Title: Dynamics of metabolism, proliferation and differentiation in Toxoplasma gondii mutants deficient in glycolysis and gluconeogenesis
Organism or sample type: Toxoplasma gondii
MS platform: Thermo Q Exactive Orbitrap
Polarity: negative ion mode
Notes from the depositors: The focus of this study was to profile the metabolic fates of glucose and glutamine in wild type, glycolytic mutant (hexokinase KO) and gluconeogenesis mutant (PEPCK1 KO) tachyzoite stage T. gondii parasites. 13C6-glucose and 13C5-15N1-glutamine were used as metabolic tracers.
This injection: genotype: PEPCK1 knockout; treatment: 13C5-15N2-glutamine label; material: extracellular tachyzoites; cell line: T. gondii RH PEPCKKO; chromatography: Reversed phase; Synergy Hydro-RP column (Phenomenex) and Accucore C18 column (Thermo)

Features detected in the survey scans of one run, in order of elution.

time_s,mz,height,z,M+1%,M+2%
992,609.330,6.2e4,-,-,-
992,180.029,6.0e4,-,-,-
992,134.048,9.2e4,-,-,-
992,315.254,6.9e4,-,-,-
992,776.480,6.5e4,-,-,-
992,800.498,6.4e4,-,-,-
992,341.234,6.0e4,-,-,-
992,831.660,8.7e4,-,-,-
993,640.383,1.3e5,-,-,-
993,243.160,9.1e4,-,-,-
993,229.180,8.0e4,-,-,-
993,630.960,6.0e4,-,-,-
993,422.230,2.0e5,-,-,-
993,338.270,1.1e5,-,-,-
993,104.953,1.0e5,-,-,-
993,101.023,9.2e4,-,-,-
993,130.991,7.9e4,-,-,-
993,631.311,6.7e4,-,-,-
993,121.943,6.1e4,-,-,-
994,259.153,6.1e4,-,-,-
994,684.588,6.6e4,-,-,-
995,289.129,6.1e4,-,-,-
995,141.091,1.1e5,-,-,-
995,449.339,6.6e4,-,-,-
995,425.258,6.9e4,-,-,-
995,344.979,2.5e5,-,-,-
995,241.108,7.9e4,-,-,-
995,285.207,7.2e4,-,-,-
996,334.252,1.0e5,-,-,-
996,172.957,8.1e4,-,-,-
996,856.608,8.2e4,-,-,-
996,439.112,7.7e4,-,-,-
996,269.139,6.5e4,-,-,-
996,800.497,6.3e4,-,-,-
997,177.055,6.6e4,-,-,-
997,303.233,3.4e5,1,29,-
997,230.986,1.3e5,-,-,-
997,195.066,1.2e5,-,-,-
997,362.265,7.8e4,-,-,-
997,191.034,7.5e4,-,-,-
